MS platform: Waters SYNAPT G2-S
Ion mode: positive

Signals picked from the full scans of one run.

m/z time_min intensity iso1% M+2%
1130.294 4.41 9.5e2 - -
258.275 4.43 9.4e2 - -
907.251 4.45 1.7e3 - -
612.176 4.46 8.5e2 - -
458.464 4.47 7.1e3 - -
240.265 4.47 4.7e3 - -
751.220 4.47 1.7e3 - -
1055.279 4.47 1.5e3 - -
333.329 4.47 6.4e4 11 -
284.327 4.47 3.0e3 - -
685.192 4.48 2.6e3 - -
361.360 4.48 1.3e4 14 -
834.224 4.48 2.1e3 55 -
1057.277 4.48 9.1e2 - -
486.495 4.48 4.6e3 - -
332.353 4.48 9.8e2 15 -
149.024 4.49 1.3e3 - -
285.330 4.58 8.3e2 - -
1056.276 4.60 1.0e3 - -
214.250 4.60 1.4e3 - -
1054.284 4.62 1.0e3 - -
326.373 4.64 1.4e3 29 -
833.227 4.65 2.0e3 - -
487.499 4.65 2.0e3 - -
762.203 4.65 8.7e2 - -
983.261 4.65 8.6e2 78 23
514.526 4.66 7.4e3 - -
306.302 4.66 1.0e3 - -
1056.278 4.66 1.2e3 - -
242.280 4.77 9.6e2 - -
909.245 4.91 8.7e2 - -
835.223 4.93 9.3e2 - -
1056.274 4.93 9.1e2 - -
981.261 4.96 1.4e3 - -
1056.279 5.10 9.8e2 - -
268.296 5.17 1.1e3 - -
834.221 5.24 1.0e3 - -
751.221 5.30 2.0e3 - -
980.265 5.33 9.4e2 - -
550.619 5.33 8.9e2 - -
348.320 5.33 9.5e2 - -
834.234 5.34 1.0e3 - -
212.234 5.48 9.9e2 - -
761.209 5.50 1.0e3 - -
149.024 5.50 9.6e2 - -
241.268 5.52 9.6e2 - -
306.302 5.53 1.3e3 - -
362.363 5.54 1.3e3 - -
909.240 5.58 1.2e3 - -
1054.278 5.59 1.5e3 - -
1128.297 5.60 8.3e2 - -
1130.296 5.64 1.1e3 - -
1057.276 5.66 9.9e2 - -
836.225 5.71 8.6e2 - -
983.259 5.74 1.4e3 - -
835.225 5.74 1.4e3 - -
1128.295 5.74 1.2e3 - -
212.234 5.76 1.1e3 - -
832.226 5.76 3.7e3 - -
1129.289 5.76 1.1e3 - -
1055.279 5.77 1.9e3 98 -
324.145 5.77 9.7e2 - -
253.114 5.80 9.5e2 - -
834.225 5.82 2.7e3 - -
982.260 5.82 2.2e3 42 40
761.207 5.83 1.3e3 - -
240.228 5.83 1.1e3 - -
908.243 5.85 2.6e3 - -
1057.278 5.85 1.2e3 - -
910.241 5.85 8.8e2 - -
833.227 5.86 3.3e3 - -
149.024 5.94 8.6e2 - -
346.126 6.09 1.2e3 - -
1057.269 6.09 9.1e2 - -
348.320 6.15 8.7e2 - -
906.244 6.16 3.2e3 - -
1129.297 6.17 1.1e3 - -
907.244 6.19 3.0e3 - -
983.260 6.19 1.4e3 - -
685.192 6.19 1.4e3 - -
183.191 6.20 9.0e2 - -
983.269 6.22 9.0e2 - -
909.242 6.29 1.6e3 - -
983.258 6.29 1.2e3 - -
98.974 6.42 4.2e3 - -
983.259 6.46 1.4e3 - -
212.234 6.46 1.1e3 - -
1129.298 6.46 1.1e3 - -
981.262 6.49 2.4e3 - -
324.145 6.49 9.9e2 - -
1054.278 6.50 1.7e3 - -
910.245 6.51 9.8e2 - -
337.137 6.65 1.6e3 - -
980.261 6.66 2.4e3 - -
1057.277 6.66 1.0e3 50 -
1054.279 6.67 1.7e3 - -
253.112 6.69 1.0e3 - -
346.126 6.73 1.5e3 27 -
186.055 6.86 9.5e2 - -
1130.301 6.87 9.1e2 - -
302.100 6.93 1.4e3 - -
1056.266 6.93 8.8e2 - -
1129.302 6.94 9.9e2 112 66
154.084 6.96 2.5e3 - -
761.206 6.96 1.1e3 - -
139.049 6.96 1.9e3 - -
595.308 6.96 1.4e3 42 -
306.302 6.96 1.1e3 - -
337.137 6.97 2.0e3 14 -
280.114 7.00 1.3e3 - -
408.172 7.05 1.6e3 - -
348.320 7.06 9.4e2 - -
909.243 7.07 1.4e3 - -
111.090 7.07 5.5e3 8 -
182.188 7.07 4.8e3 14 -
170.126 7.07 4.5e3 11 -
129.101 7.11 3.6e3 12 -
760.207 7.12 2.4e3 - -
835.225 7.12 1.4e3 - -
324.150 7.12 1.1e3 - -
199.105 7.13 1.3e3 - -
212.234 7.13 1.2e3 - -
983.269 7.13 9.9e2 - -
395.186 7.14 9.3e2 - -
432.173 7.16 9.6e2 - -
488.198 7.16 9.2e2 30 -
226.104 7.17 1.6e3 - -
412.214 7.17 8.8e2 - -
307.124 7.17 1.3e3 - -
253.114 7.18 1.7e3 20 -
359.118 7.18 1.3e3 - -
686.190 7.18 1.0e3 - -
1057.288 7.18 8.9e2 - -
182.079 7.19 2.9e3 - -
351.150 7.19 1.2e3 30 -
483.249 7.19 9.3e2 - -
187.141 7.19 2.2e3 - -
685.192 7.19 1.3e3 - -
307.125 7.19 1.2e3 - -
208.094 7.19 9.4e2 - -
1055.278 7.20 1.6e3 - -
761.208 7.20 1.0e3 - -
373.136 7.20 9.5e2 - -
194.115 7.20 3.2e3 - -
324.145 7.20 1.0e3 - -
214.250 7.20 1.0e3 - -
610.174 7.21 9.3e2 - -
128.116 7.32 3.0e3 - -
833.225 7.36 1.2e3 - -
751.220 7.40 1.5e3 48 -
906.243 7.42 1.2e3 83 73
326.373 7.43 8.4e2 - -
834.224 7.49 1.0e3 - -
906.250 7.51 8.5e2 - -
981.261 7.53 8.8e2 - -
833.227 7.54 1.5e3 - -
907.243 7.59 9.4e2 - -
164.126 7.59 9.3e2 - -
111.090 7.71 9.6e2 - -
98.974 7.76 3.6e3 - -
194.115 7.99 3.7e3 - -
833.227 8.02 1.3e3 - -
980.260 8.09 9.9e2 - -
982.259 8.21 1.1e3 - -
324.146 8.25 8.8e2 - -
346.126 8.27 1.0e3 - -
908.240 8.27 1.1e3 - -
226.104 8.31 1.0e3 14 -
182.079 8.31 2.6e3 - -
337.137 8.31 1.3e3 - -
414.162 8.32 9.3e2 - -
417.161 8.32 9.0e2 - -
907.244 8.36 1.6e3 - -
684.191 8.37 1.3e3 - -
354.233 8.38 2.5e3 - -
760.207 8.38 1.4e3 26 -
488.198 8.38 8.6e2 - -
981.261 8.38 1.3e3 - -
909.243 8.38 1.0e3 - -
907.249 8.41 1.3e3 - -
339.222 8.42 1.1e3 26 -
1054.273 8.42 8.6e2 - -
306.302 8.43 1.0e3 - -
554.283 8.45 8.5e2 27 -
760.217 8.47 9.2e2 - -
187.141 8.47 4.8e3 - -
906.244 8.47 1.7e3 - -
1055.281 8.48 9.8e2 - -
375.092 8.50 9.2e2 27 -
980.261 8.50 1.4e3 - -
982.262 8.50 1.0e3 - -
362.362 8.50 9.2e2 - -
834.225 8.51 1.7e3 - -
685.191 8.52 9.8e2 - -
761.208 8.52 8.4e2 - -
513.647 8.54 1.1e3 - -
503.665 8.55 8.5e2 - -
505.229 8.56 1.1e3 28 -
768.108 8.57 1.4e3 - -
373.137 8.57 1.0e3 - -
758.208 8.57 2.8e3 - -
212.234 8.57 1.1e3 - -
240.229 8.57 8.3e2 - -
1054.282 8.58 9.3e2 - -
1056.277 8.58 8.4e2 - -
302.101 8.58 1.2e3 - -
1026.301 8.68 5.2e3 44 15
768.109 8.68 2.3e3 30 -
497.333 8.68 1.7e3 35 -
981.262 8.68 1.1e3 - -
592.240 8.68 9.8e2 - -
599.278 8.68 9.1e2 - -
395.267 8.68 8.4e2 - -
1004.320 8.68 1.0e5 40 13
502.663 8.68 6.7e3 40 -
430.154 8.68 1.8e3 - -
576.265 8.68 1.8e3 43 13
340.218 8.68 1.3e3 - -
1048.282 8.68 1.3e3 54 -
513.650 8.68 1.3e3 68 -
647.301 8.68 1.0e3 42 -
395.188 8.68 9.9e2 - -
428.029 8.69 1.9e3 - -
521.636 8.69 1.9e3 53 -
359.119 8.69 1.8e3 - -
384.559 8.69 1.6e3 - -
466.224 8.69 1.3e3 - -
479.206 8.69 1.1e3 - -
501.190 8.69 1.1e3 50 -
59.060 8.69 8.5e2 - -
446.129 8.70 1.0e3 - -
194.115 8.75 3.9e3 - -
982.252 8.76 8.8e2 - -
684.191 8.78 1.5e3 - -
354.232 8.81 1.6e3 27 -
1056.277 8.81 8.4e2 - -
208.094 8.82 8.9e2 - -
459.469 8.82 1.4e3 - -
908.250 8.84 8.6e2 - -
515.529 8.85 1.5e3 - -
554.284 8.85 1.0e3 - -
359.119 8.90 1.1e3 - -
1007.327 8.90 1.0e3 35 -
348.320 8.91 8.5e2 - -
326.373 8.91 9.2e2 - -
503.165 8.92 1.3e3 - -
761.206 8.92 9.2e2 - -
149.024 8.92 8.4e2 - -
833.226 8.94 1.8e3 - -
759.209 8.95 1.9e3 - -
302.101 8.99 1.3e3 - -
981.261 8.99 1.1e3 98 -
554.286 8.99 9.3e2 36 -
478.309 9.02 1.4e3 31 -
173.126 9.03 9.1e2 - -
373.136 9.04 1.1e3 - -
835.224 9.04 1.0e3 - -
414.162 9.04 9.3e2 - -
487.499 9.05 1.0e3 - -
760.216 9.07 9.2e2 - -
540.355 9.08 1.7e3 - -
758.208 9.09 2.8e3 - -
832.226 9.09 2.5e3 - -
479.208 9.09 8.5e2 32 -
365.099 9.18 1.3e3 - -
187.141 9.18 3.0e3 - -
834.217 9.18 1.0e3 - -
760.207 9.18 1.6e3 - -
543.669 9.18 1.0e3 63 -
493.319 9.20 9.7e2 - -
514.526 9.21 3.2e3 - -
982.260 9.22 9.8e2 - -
349.126 9.24 2.0e3 17 -
515.529 9.25 1.4e3 22 -
981.266 9.25 9.0e2 - -
835.223 9.27 8.5e2 - -
343.145 9.29 2.9e3 - -
414.181 9.29 2.3e3 26 -
684.196 9.29 9.9e2 - -
1010.329 9.33 2.9e3 40 12
485.217 9.33 1.5e3 - -
505.668 9.33 1.1e3 - -
512.216 9.33 9.5e2 - -
761.207 9.33 8.8e2 - -
428.029 9.37 1.6e3 - -
631.327 9.37 1.1e3 28 -
1004.319 9.37 5.8e4 38 13
502.663 9.37 4.2e3 33 -
1026.299 9.37 1.5e3 50 23
497.331 9.37 1.3e3 22 -
768.110 9.37 1.2e3 30 -
521.639 9.37 1.0e3 38 -
513.650 9.38 8.5e2 90 -
306.301 9.40 1.0e3 - -
543.670 9.42 1.3e3 48 -
980.261 9.42 1.2e3 - -
686.190 9.42 9.4e2 - -
487.500 9.42 9.0e2 - -
685.191 9.44 8.4e2 - -
1006.332 9.45 1.1e3 - -
908.242 9.46 1.6e3 - -
414.162 9.46 1.0e3 - -
359.097 9.51 1.2e3 - -
261.122 9.51 1.2e3 - -
835.223 9.52 9.4e2 - -
359.099 9.52 1.0e3 - -
982.260 9.53 1.1e3 - -
417.162 9.53 8.8e2 - -
373.136 9.54 9.4e2 - -
324.144 9.55 8.5e2 - -
461.198 9.56 8.4e2 - -
684.190 9.57 1.4e3 - -
515.532 9.62 1.2e3 - -
751.220 9.62 1.2e3 - -
1004.327 9.62 9.0e2 - -
980.258 9.66 9.2e2 - -
214.250 9.67 9.0e2 - -
981.261 9.67 9.6e2 - -
208.094 9.68 8.3e2 - -
834.230 9.70 1.2e3 - -
258.106 9.70 8.6e2 - -
907.244 9.71 1.3e3 - -
625.319 9.72 9.4e2 - -
432.173 9.73 8.4e2 31 -
760.207 9.74 1.6e3 - -
907.248 9.74 1.0e3 - -
479.209 9.74 9.2e2 37 -
759.209 9.78 2.0e3 - -
348.320 9.78 9.9e2 - -
543.670 9.78 9.4e2 94 -
488.197 9.78 9.4e2 40 -
980.261 9.86 1.0e3 - -
686.188 9.86 8.3e2 35 -
908.242 9.88 1.2e3 - -
834.225 9.88 1.6e3 - -
528.356 9.88 1.1e3 47 -
906.245 9.89 1.3e3 - -
760.218 9.90 9.0e2 - -
324.147 9.90 9.0e2 - -
835.223 9.93 9.4e2 - -
982.260 9.93 8.7e2 - -
684.191 9.96 1.6e3 - -
906.243 9.96 1.2e3 - -
751.219 10.01 1.0e3 - -
241.126 10.02 2.7e3 - -
226.104 10.04 9.9e2 - -
513.345 10.04 1.3e3 - -
751.220 10.06 1.1e3 - -
834.225 10.12 1.4e3 - -
685.192 10.16 1.3e3 - -
390.164 10.16 9.1e2 - -
980.262 10.16 8.8e2 - -
319.127 10.16 8.6e2 - -
395.187 10.20 9.0e2 - -
906.245 10.22 1.3e3 - -
102.054 10.24 1.3e3 - -
162.074 10.26 1.8e3 - -
685.192 10.26 9.8e2 - -
907.244 10.29 1.2e3 - -
696.355 10.36 9.8e2 - -
390.163 10.39 9.1e2 - -
982.262 10.40 8.3e2 - -
908.243 10.41 1.1e3 - -
240.228 10.43 8.4e2 - -
241.126 10.50 9.3e2 - -
154.084 10.51 2.0e3 - -
302.100 10.53 1.3e3 - -
908.242 10.61 1.2e3 - -
751.219 10.63 1.2e3 - -
685.192 10.68 9.0e2 - -
337.137 10.72 1.3e3 - -
833.228 10.74 1.3e3 - -
908.239 10.86 9.1e2 - -
980.262 10.87 9.0e2 47 -
907.243 10.88 9.8e2 - -
253.114 10.92 1.8e3 - -
408.173 10.94 2.1e3 - -
760.206 10.94 1.3e3 - -
461.198 10.94 1.3e3 46 -
415.146 10.96 1.7e3 - -
515.529 10.96 1.4e3 - -
488.197 11.01 1.1e3 - -
532.234 11.01 1.1e3 - -
907.244 11.03 1.0e3 - -
685.192 11.04 1.1e3 - -
373.136 11.10 1.4e3 - -
432.172 11.10 9.5e2 - -
414.162 11.19 1.4e3 - -
479.209 11.21 1.5e3 - -
515.529 11.21 1.0e3 28 -
417.162 11.23 1.0e3 - -
430.154 11.25 8.8e2 - -
834.223 11.26 1.2e3 - -
479.209 11.27 1.3e3 - -
346.126 11.27 1.1e3 - -
488.200 11.30 9.5e2 - -
684.191 11.31 1.5e3 - -
514.526 11.37 2.4e3 - -
149.024 11.38 1.1e3 - -
466.225 11.40 1.4e3 - -
